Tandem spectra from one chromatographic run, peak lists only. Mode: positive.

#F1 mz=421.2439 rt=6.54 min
strong (>30%): 146.979 221.051 321.144
medium (5-30%): 110.105 130.090 141.090 148.982 149.019 210.929 221.096 222.055 276.160 278.925 322.156 323.150 361.183 375.240 419.371

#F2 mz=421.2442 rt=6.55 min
strong (>30%): 141.087 146.980 221.052 321.141
medium (5-30%): 144.085 149.026 149.094 151.115 178.113 188.920 203.041 204.052 213.114 265.079 280.226 288.915 313.196 316.186

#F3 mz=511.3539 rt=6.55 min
strong (>30%): 176.108 204.182 493.304 509.323
medium (5-30%): 115.082 149.140 163.148 195.036 231.099 237.101 243.061 320.120 447.261 454.334 473.131 491.288 496.215 509.284

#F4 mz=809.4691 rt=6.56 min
strong (>30%): 226.944 227.075 290.143 305.141 316.151 334.172 339.178 350.890 371.678 395.151 399.292 443.241 459.217 478.261 482.304 546.389 760.739 806.665

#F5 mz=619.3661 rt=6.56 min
strong (>30%): 119.085 142.936 201.015 236.914 238.937 239.072 262.921 285.155 288.918 324.013 327.194 379.198 413.069 418.886 452.186 503.119 539.318 543.281

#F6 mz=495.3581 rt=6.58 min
strong (>30%): 124.038 327.228 328.229 355.220 411.282
medium (5-30%): 102.060 131.082 145.102 163.107 239.238 266.877 288.919 313.273 313.327 314.283 385.218 412.281 464.170

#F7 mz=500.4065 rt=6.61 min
strong (>30%): 108.086 126.838 236.149 237.150 262.923 268.147 284.029 365.201 482.379 483.381 497.235
medium (5-30%): 120.966 173.073 182.051 203.102 209.113 415.206 457.330

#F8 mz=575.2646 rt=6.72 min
strong (>30%): 307.098 309.115 310.117 325.110 327.128
medium (5-30%): 156.058 233.059 234.735 269.079 305.085 308.104 323.093 326.112 328.138 341.101 343.125 421.257 475.143

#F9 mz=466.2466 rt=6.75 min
strong (>30%): 109.108 113.057 133.062 133.106 145.102 168.174 169.037 189.127 201.089 260.200 262.187 284.209 345.206 369.128 371.237 378.217 386.156 386.301

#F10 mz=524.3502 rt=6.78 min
strong (>30%): 382.230 506.323 507.325
medium (5-30%): 93.069 121.028 135.120 150.126 180.033 184.072 217.104 258.113 383.233 409.230 410.238 436.292 477.326 508.328 522.275

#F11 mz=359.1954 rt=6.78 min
strong (>30%): 105.073 203.069 225.089
medium (5-30%): 134.072 143.081 161.057 183.078 185.135 197.097 199.072 201.084 204.078 211.075 217.082 244.108 253.151 281.151 300.162

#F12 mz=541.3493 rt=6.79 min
strong (>30%): 270.314
medium (5-30%): 109.103 117.066 129.071 143.082 153.069 169.102 171.114 173.132 181.099 187.108 211.145 215.083 221.131 261.160 271.169 271.319 325.156

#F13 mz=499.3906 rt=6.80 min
strong (>30%): 127.039 178.132 180.156 239.137 345.239 397.211 497.356
medium (5-30%): 152.150 153.128 213.088 271.166 276.015 278.075 290.151 310.105 315.133 339.300 479.347

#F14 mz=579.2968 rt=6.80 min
strong (>30%): 309.114
medium (5-30%): 310.121 311.134 315.129 327.125 328.127
weak (<5%): 181.034 219.071 222.068 237.086 276.134 293.137 301.139 304.950 307.107 309.161 313.111 579.301

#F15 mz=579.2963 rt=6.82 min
strong (>30%): 309.116
medium (5-30%): 171.121 221.157 231.106 293.138 301.143 310.120 313.118 315.130 327.124 328.131 377.238 425.118 497.299 499.371 509.325
weak (<5%): 165.085 241.087

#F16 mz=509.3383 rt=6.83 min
strong (>30%): 367.324 491.311 507.330
medium (5-30%): 111.037 126.061 185.101 195.068 206.119 211.115 220.133 231.099 255.124 312.181 350.784 387.257 417.250 465.335 507.418

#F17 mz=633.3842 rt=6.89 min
strong (>30%): 137.129 201.186 232.889 235.148 237.890 278.930 303.119 327.038 337.182 363.196 370.147 418.359 435.219 464.176 507.381 544.316 631.364 631.426

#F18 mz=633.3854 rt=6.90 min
strong (>30%): 133.101 157.069 211.137 279.079 288.929 313.116 360.068 362.937 389.212 407.266 407.350 448.277 464.080 495.153 499.373 503.201 587.176 631.321

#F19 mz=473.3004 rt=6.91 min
strong (>30%): 143.102 152.103 159.114 171.937 195.109 197.127 198.182 200.959 221.010 310.910 311.157 313.213 315.202 387.185 433.289 455.273 456.292 471.307

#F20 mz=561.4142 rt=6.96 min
strong (>30%): 157.104 173.077 176.127 214.098 215.133 245.037 291.129 293.151 315.114 327.120 342.221 349.283 358.119 375.079 502.278 502.345 541.304 559.380

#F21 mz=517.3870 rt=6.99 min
strong (>30%): 109.066 174.948 201.160 236.147 237.071 239.174 251.089 278.158 281.057 314.120 315.129 330.150 399.203 455.184 457.322 485.287 515.231 515.330

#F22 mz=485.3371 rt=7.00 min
strong (>30%): 95.088 131.084 163.113 203.029 203.067 206.136 209.092 227.190 253.014 253.080 269.191 281.041 300.170 323.248 333.206 387.209 465.300 467.315

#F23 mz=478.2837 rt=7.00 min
strong (>30%): 442.293 443.294
weak (<5%): 95.092 109.065 133.106 139.075 193.115 235.144 237.114 237.142 241.059 293.174 335.182 339.184 361.279 363.313 449.298 476.307

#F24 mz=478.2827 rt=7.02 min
strong (>30%): 442.294 443.295
medium (5-30%): 125.053 137.096 297.154 446.102
weak (<5%): 132.079 175.109 192.141 202.167 203.138 218.083 222.986 231.130 238.941 282.080 321.205 475.339

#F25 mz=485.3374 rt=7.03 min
strong (>30%): 93.069 133.065 147.116 173.077 175.107 177.167 193.127 203.025 216.176 231.200 269.181 282.906 343.220 385.172 441.335 441.883 468.312 483.343

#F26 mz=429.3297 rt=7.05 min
strong (>30%): 121.062 134.095 135.111 142.083 145.098 150.132 163.024 203.104 227.049 229.035 240.072 265.209 287.197 301.188 306.061 350.236 367.239 371.147

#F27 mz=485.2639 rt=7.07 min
strong (>30%): 135.077 187.109 283.204 305.188 323.200 383.215
medium (5-30%): 95.085 121.099 133.101 159.117 161.131 171.113 189.162 227.137 271.196 284.207 306.195 443.198

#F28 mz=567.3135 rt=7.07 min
strong (>30%): 147.082 152.054 158.966 188.106 226.954 243.140 243.941 285.109 297.016 322.344 346.061 369.136 393.184 425.232 509.313 523.343 565.233 565.356

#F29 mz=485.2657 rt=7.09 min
strong (>30%): 187.109 189.162 265.187 283.204 284.208 305.186 323.194 383.217
medium (5-30%): 105.069 133.100 135.117 161.130 173.094 177.124 201.126 255.211 365.208 384.220

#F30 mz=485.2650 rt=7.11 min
strong (>30%): 135.078 161.132 173.132 185.127 187.111 189.162 201.127 227.143 283.204 284.208 305.187 323.200 383.221 483.393
medium (5-30%): 121.103 147.115 306.191 317.139

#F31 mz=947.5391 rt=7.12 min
strong (>30%): 485.252
medium (5-30%): 299.158 312.128 365.212 425.235 428.128 447.293 474.108 481.159 485.350 486.255 487.252 496.342 515.089 653.312 673.330 679.248 679.310

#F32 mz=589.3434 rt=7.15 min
strong (>30%): 317.149 319.163 509.322
medium (5-30%): 169.095 199.080 236.147 313.149 314.154 315.134 318.155 329.148 331.129 345.138 352.198 441.251 510.327 511.341 531.273

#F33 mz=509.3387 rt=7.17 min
strong (>30%): 95.088 145.105 200.073 215.177 250.025 273.974 297.146 301.206 356.183 382.731 383.179 405.170 423.799 437.161 447.112 466.336 499.869 507.325

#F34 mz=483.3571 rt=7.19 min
strong (>30%): 95.084 125.091 137.136 169.063 191.116 203.030 205.160 215.083 235.144 262.922 281.124 300.201 415.319 417.809 427.247 436.756 452.281 481.248

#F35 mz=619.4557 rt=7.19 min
strong (>30%): 107.082 113.057 128.951 173.129 181.109 257.044 308.226 315.187 322.179 332.219 355.199 438.238 468.891 470.237 485.362 490.260 551.348 575.777

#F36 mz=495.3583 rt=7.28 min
strong (>30%): 120.964 158.972 221.077 221.936 292.188 297.182 304.903 315.132 325.210 355.178 359.222 375.289 409.235 447.303 452.326 465.087 477.296 493.326

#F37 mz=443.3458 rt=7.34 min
strong (>30%): 121.099 183.099 194.018 251.165 267.075 274.081 292.958 303.922 319.158 322.182 331.109 341.202 351.140 371.307 384.238 397.247 422.372 441.324

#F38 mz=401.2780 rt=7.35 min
strong (>30%): 399.307
medium (5-30%): 109.037 121.100 130.122 132.089 132.902 145.107 149.134 185.078 185.133 201.126 214.034 283.264 311.238 315.046 317.194 373.185 385.289

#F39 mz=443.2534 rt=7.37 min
strong (>30%): 149.131 205.193 255.210 341.206 342.212
medium (5-30%): 109.099 113.064 123.116 133.063 133.102 135.116 147.118 191.176 198.993 219.180 301.211 324.210 383.217

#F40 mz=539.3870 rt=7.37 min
strong (>30%): 259.166 260.169 479.354 480.346 497.333
medium (5-30%): 97.064 200.952 201.960 221.055 226.944 243.165 263.162 281.195 396.800 421.225 428.144 507.273 519.262

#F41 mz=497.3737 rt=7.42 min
strong (>30%): 345.239
medium (5-30%): 117.071 156.059 158.961 158.989 226.950 294.945 330.321 341.166 341.192 346.244 348.257 391.266 412.267 438.260 479.365 494.331 495.349

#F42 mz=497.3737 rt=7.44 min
strong (>30%): 142.076 158.959 279.082 301.902 311.136 345.240 346.242 347.243 355.263 389.837 479.358 495.347
medium (5-30%): 203.146 276.177 359.204 369.235 481.386 494.219

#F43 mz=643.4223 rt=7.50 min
strong (>30%): 341.178 342.186
medium (5-30%): 187.913 221.149 227.108 245.145 303.243 325.197 341.088 343.216 347.194 359.180 421.167 516.186 531.376 565.441 607.412 641.383

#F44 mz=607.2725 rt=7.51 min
strong (>30%): 523.280 547.230 548.233 579.283 580.260 581.248
medium (5-30%): 133.106 139.070 253.131 256.183 273.015 347.188 372.194 399.206 459.347 573.420 589.243 591.242

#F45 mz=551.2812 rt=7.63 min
strong (>30%): 262.924 494.274 533.256 534.253
medium (5-30%): 208.106 236.100 239.162 319.220 321.932 378.130 378.269 378.347 411.042 427.246 449.226 450.253 474.250 535.298

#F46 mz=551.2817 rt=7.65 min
strong (>30%): 521.255 534.258 549.248
medium (5-30%): 158.106 185.127 211.134 255.119 257.088 275.143 320.936 322.913 322.937 323.922 475.221 477.276 495.268 522.256 533.268

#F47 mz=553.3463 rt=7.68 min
strong (>30%): 135.118 147.111 195.076 229.071 318.911 323.956 410.207 419.329 469.360 477.388 493.334 495.265 524.293 533.251 550.246 550.485 551.271 551.334

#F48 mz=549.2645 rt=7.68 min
strong (>30%): 105.071 107.964 128.948 158.965 208.954 256.903 262.922 277.943 323.931 417.300 502.380 516.050 521.259 522.263 531.210 546.418 546.477 547.507

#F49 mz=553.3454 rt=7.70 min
strong (>30%): 95.049 115.044 127.091 128.955 158.963 167.086 174.951 184.086 262.912 334.143 346.027 415.281 438.354 466.235 495.277 509.299 550.253 551.244

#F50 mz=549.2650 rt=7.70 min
strong (>30%): 99.044 140.951 262.911 321.927 328.124 423.318 521.254
medium (5-30%): 97.066 137.133 251.042 251.092 269.047 336.268 393.192 482.349 505.247 533.272 547.221

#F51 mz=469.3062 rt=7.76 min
strong (>30%): 343.223 344.225 412.281
medium (5-30%): 119.083 145.100 158.969 185.135 187.139 226.174 235.144 289.143 304.909 325.215 345.221 352.201 359.118 375.249 413.286

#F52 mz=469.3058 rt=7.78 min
strong (>30%): 412.283
medium (5-30%): 119.084 131.084 177.164 183.037 183.118 189.162 225.160 257.056 293.228 310.263 315.227 323.190 339.271 343.223 373.209 375.247 453.348

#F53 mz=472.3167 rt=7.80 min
strong (>30%): 412.281 413.280
medium (5-30%): 136.108 173.137 181.077 237.111 278.893 298.053 315.226 344.224 344.859 359.258 368.192 375.239 414.269 415.152 469.344 470.297

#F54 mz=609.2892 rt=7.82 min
strong (>30%): 200.966 521.255 531.235 533.271 550.256 559.225 577.243 581.288 591.262 592.269
medium (5-30%): 153.131 215.072 291.150 310.222 336.182 533.260 579.265 606.264

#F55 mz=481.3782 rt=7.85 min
strong (>30%): 109.097 133.058 134.105 149.136 163.077 182.110 191.173 205.189 211.153 258.012 301.956 343.191 349.223 399.202 407.777 413.177 419.279 479.344

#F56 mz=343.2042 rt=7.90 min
strong (>30%): 91.055 97.966 107.088 111.989 119.086 120.082 123.042 131.013 147.108 153.023 165.055 167.072 171.053 179.076 193.051 205.050 283.118 296.155

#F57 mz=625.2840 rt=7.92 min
strong (>30%): 343.186 538.261 565.244 566.248 567.249 581.264 607.240 622.390 623.401
medium (5-30%): 291.130 305.246 341.187 361.203 466.264 467.242 468.244 522.248 565.360

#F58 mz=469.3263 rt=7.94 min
strong (>30%): 96.092 121.094 137.061 167.101 185.132 189.124 195.006 200.945 212.954 237.110 245.104 283.166 285.263 325.196 333.987 360.212 424.321 462.135

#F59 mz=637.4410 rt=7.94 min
strong (>30%): 197.096 226.955 274.150 276.097 315.218 325.196 335.170 336.216 349.199 357.140 359.164 419.257 438.237 497.298 517.262 634.309 635.332 635.407

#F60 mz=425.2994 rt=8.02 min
strong (>30%): 124.893 137.126 143.077 158.951 163.138 167.030 173.050 185.103 195.115 207.203 220.930 227.121 229.973 357.223 369.221 371.311 387.256 423.192

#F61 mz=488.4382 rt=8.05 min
strong (>30%): 107.961 131.084 172.956 173.077 175.143 193.152 200.142 200.949 219.106 241.108 279.136 309.118 364.227 413.253 421.335 428.304 486.367 486.409

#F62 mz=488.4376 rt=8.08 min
strong (>30%): 116.049 137.014 158.963 173.079 200.141 200.942 212.141 243.176 280.063 313.214 317.178 350.204 380.307 421.293 473.326 485.365 486.352 486.403

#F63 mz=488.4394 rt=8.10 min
strong (>30%): 158.958 173.076 177.124 217.938 247.125 253.118 256.014 258.932 308.205 309.205 314.215 338.839 341.235 344.840 379.268 387.244 393.212 486.312

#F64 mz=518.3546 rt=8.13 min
strong (>30%): 246.937 250.856 252.884 267.160 313.210 314.209 381.197 449.181 453.187 476.872 498.378 515.377 515.431 516.345 516.444
medium (5-30%): 232.133 335.214 480.289

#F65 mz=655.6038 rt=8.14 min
strong (>30%): 339.286
medium (5-30%): 340.291 341.299
weak (<5%): 192.069 226.947 238.179 261.129 299.292 313.198 337.248 341.240 349.168 352.224 364.232 385.169 522.838 541.070 612.438

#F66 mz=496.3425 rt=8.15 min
strong (>30%): 109.098 123.039 158.963 167.187 226.946 273.174 292.133 384.052 386.263 451.331 453.337
medium (5-30%): 179.093 301.210 339.273 427.178 430.231 488.842 494.385

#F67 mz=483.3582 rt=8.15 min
strong (>30%): 133.106 166.011 175.036 185.136 276.208 305.066 325.227 327.283 332.880 345.241 349.233 350.199 366.226 382.241 404.798 413.193 459.195 481.363

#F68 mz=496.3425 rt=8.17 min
strong (>30%): 125.127 158.966 163.154 225.089 226.954 251.159 291.116 292.142 319.154 340.270 341.232 363.223 367.166 375.249 437.181 437.208 493.327 494.769

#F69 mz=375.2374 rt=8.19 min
strong (>30%): 105.069 118.067 120.076 132.996 164.131 169.104 173.129 182.092 190.167 196.109 197.116 213.015 223.994 258.126 307.119 362.189
medium (5-30%): 179.140 347.220

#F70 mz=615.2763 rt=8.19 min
strong (>30%): 539.241 540.243
medium (5-30%): 541.247
weak (<5%): 215.150 313.274 364.223 381.259 397.271 399.853 474.106 491.214 510.217 537.485 538.764 538.995 540.382 555.224 583.238

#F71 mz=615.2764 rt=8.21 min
strong (>30%): 539.241 540.248
medium (5-30%): 326.221 541.251 571.502
weak (<5%): 183.123 185.840 226.944 319.217 347.284 357.210 461.200 539.006 540.185 540.342 542.255 584.218 612.420

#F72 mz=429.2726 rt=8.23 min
strong (>30%): 135.078 149.095 158.961 193.193 287.235 327.227
medium (5-30%): 97.105 111.115 137.093 206.161 217.161 269.191 269.225 288.236 294.115 328.236 363.227 427.348

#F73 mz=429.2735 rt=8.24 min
strong (>30%): 109.102 135.080 193.194 287.233 327.226 363.229 427.343
medium (5-30%): 97.064 137.131 149.095 159.121 160.125 163.111 173.098 213.112 269.219 288.239 427.251

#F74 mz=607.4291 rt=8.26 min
strong (>30%): 200.948 304.912 516.354
medium (5-30%): 221.156 226.953 291.149 302.208 310.922 312.926 348.200 386.168 397.827 470.284 502.327 528.357 589.453 591.374 605.401

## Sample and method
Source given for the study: Scleractinia
MS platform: maXis
Preparation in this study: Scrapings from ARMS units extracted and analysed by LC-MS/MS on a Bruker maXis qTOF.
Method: maXis qTOF LC-MS
Setting: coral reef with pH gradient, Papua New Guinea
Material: ARMS unit scrapings
Dataset: Papua New Guinea pH gradient ARMS
